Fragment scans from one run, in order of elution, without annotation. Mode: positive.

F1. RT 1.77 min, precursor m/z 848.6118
[184.0811 [0.176]; 575.5217 [1.000]; 657.4209 [0.026]; 707.6208 [0.026]; 716.5501 [0.157]; 830.6096 [0.034]]

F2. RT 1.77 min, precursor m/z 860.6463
[57.8917 [0.063]; 107.9907 [0.063]; 137.0589 [0.063]; 143.8792 [0.063]; 184.0792 [1.000]; 249.3008 [0.063]; 274.2256 [0.063]; 306.2901 [0.063]; 313.2753 [0.063]; 340.9025 [0.063]; 353.1570 [0.063]; 413.2440 [0.063]; 418.2472 [0.063]; 429.1704 [0.063]; 450.3170 [0.063]; 499.7439 [0.125]; 564.7901 [0.063]; 604.3806 [0.063]; 608.1212 [0.063]; 618.8283 [0.063]; 650.4561 [0.125]; 651.5318 [0.063]; 670.4026 [0.063]; 690.0337 [0.063]; 719.5629 [0.063]; 741.4641 [0.063]; 801.4008 [0.063]; 848.6331 [0.188]]

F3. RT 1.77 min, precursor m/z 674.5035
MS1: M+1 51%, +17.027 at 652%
[120.0796 [0.025]; 133.0852 [0.025]; 141.9857 [0.025]; 156.0250 [0.025]; 178.0658 [0.025]; 184.0774 [1.000]; 201.0298 [0.025]; 201.1653 [0.025]; 209.1301 [0.025]; 221.1653 [0.025]; 222.2074 [0.025]; 233.2560 [0.025]; 237.2264 [0.025]; 244.9685 [0.025]; 251.0058 [0.050]; 270.3091 [0.025]; 275.8596 [0.025]; 308.8388 [0.025]; 312.2316 [0.025]; 324.0173 [0.025]; 339.2440 [0.025]; 364.2723 [0.025]; 368.2745 [0.025]; 370.9954 [0.025]; 371.6534 [0.025]; 452.7482 [0.025]; 533.4777 [0.316]; 674.5029 [0.422]]

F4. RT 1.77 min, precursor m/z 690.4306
[184.0812 [1.000]; 549.5082 [0.528]]

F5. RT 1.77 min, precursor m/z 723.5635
[86.1014 [0.030]; 125.0048 [0.030]; 184.0793 [1.000]; 185.0836 [0.127]; 186.0849 [0.061]; 187.0889 [0.030]; 299.2161 [0.030]; 360.2787 [0.030]; 450.3233 [0.030]; 476.3333 [0.030]; 478.3537 [0.030]; 497.3593 [0.030]; 521.4805 [0.030]; 547.5104 [0.046]; 548.4842 [0.030]; 549.5148 [0.661]; 596.4297 [0.030]; 690.5363 [0.536]; 695.9016 [0.030]; 705.5443 [0.030]; 723.5649 [0.349]]

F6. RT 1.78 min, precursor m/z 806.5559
[104.1094 [0.029]; 184.0812 [1.000]; 665.5540 [0.038]]

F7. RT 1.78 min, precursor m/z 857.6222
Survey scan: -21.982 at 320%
[184.0736 [0.321]; 185.0932 [0.037]; 186.9813 [0.037]; 190.1559 [0.037]; 198.2142 [0.037]; 204.9342 [0.037]; 221.1946 [0.037]; 223.0293 [0.037]; 225.2828 [0.037]; 226.9502 [0.037]; 235.9035 [0.037]; 247.2128 [0.037]; 254.0744 [0.037]; 270.7136 [0.037]; 275.2903 [0.037]; 280.2653 [0.037]; 285.9712 [0.037]; 288.0593 [0.037]; 309.8967 [0.037]; 311.7798 [0.037]; 439.8160 [0.074]; 519.7617 [0.037]; 599.5364 [0.074]; 665.5250 [0.074]; 797.5786 [0.074]; 802.5594 [0.074]; 806.6016 [1.000]; 857.6149 [0.469]]

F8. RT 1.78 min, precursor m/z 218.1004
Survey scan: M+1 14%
[74.0267 [0.023]; 81.0502 [0.023]; 84.0469 [0.023]; 91.0557 [0.046]; 92.0535 [0.046]; 112.0324 [0.023]; 117.0604 [0.023]; 118.0722 [0.092]; 122.9487 [0.023]; 128.0542 [0.023]; 130.0723 [0.069]; 145.0820 [1.000]; 146.0706 [0.069]; 147.0591 [0.309]; 156.0513 [0.046]; 157.0888 [0.046]; 172.0820 [0.023]; 173.0790 [0.069]]

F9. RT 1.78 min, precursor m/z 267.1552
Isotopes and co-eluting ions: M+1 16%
[54.0339 [0.034]; 57.9880 [0.034]; 59.0512 [0.034]; 81.0464 [0.393]; 84.0495 [0.034]; 88.0779 [0.034]; 93.0716 [0.034]; 98.9874 [0.068]; 100.0824 [0.034]; 101.0661 [0.034]; 107.0639 [0.034]; 108.0200 [0.034]; 110.0746 [0.068]; 118.0951 [0.034]; 122.0729 [1.000]; 123.0843 [0.381]; 124.0920 [0.135]; 128.0638 [0.034]; 130.0707 [0.068]; 137.0689 [0.034]; 138.0744 [0.034]; 139.1001 [0.102]; 144.0732 [0.034]; 145.0854 [0.068]; 167.0986 [0.135]; 209.1483 [0.232]; 237.1442 [0.135]; 239.1546 [0.102]]

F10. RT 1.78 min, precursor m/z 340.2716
[67.0553 [0.132]; 69.0715 [0.528]; 70.0667 [0.132]; 81.0439 [0.132]; 96.0811 [0.396]; 98.9832 [0.132]; 101.0591 [0.132]; 113.1030 [0.132]; 114.0946 [0.396]; 122.0698 [0.132]; 134.0581 [0.132]; 153.8924 [0.132]; 168.0683 [0.132]; 209.1687 [0.660]; 218.2220 [0.132]; 226.1971 [0.264]; 227.1810 [0.528]; 228.1692 [0.132]; 237.1355 [0.132]; 238.9439 [0.113]; 239.1525 [0.113]; 239.7766 [0.113]; 242.1458 [0.113]; 243.8589 [0.113]; 244.0389 [0.113]; 244.2805 [0.113]; 287.0583 [0.132]; 322.2590 [1.000]]

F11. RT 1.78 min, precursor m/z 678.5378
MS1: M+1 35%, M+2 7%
[184.0793 [1.000]; 678.5348 [0.383]]

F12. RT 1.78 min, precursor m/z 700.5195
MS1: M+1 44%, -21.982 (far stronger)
[184.0793 [1.000]; 641.4484 [0.027]; 678.5348 [0.843]; 700.5175 [0.114]]

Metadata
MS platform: ABI Sciex 6600 TripleTOF
Run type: pooled QC
Sample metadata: chromatography: Reversed phase; ACQUITY UPLC BEH Amide (100 x 2.1mm,1.7um); material: Breast cancer cells; sample source: MCF-7 cell
Data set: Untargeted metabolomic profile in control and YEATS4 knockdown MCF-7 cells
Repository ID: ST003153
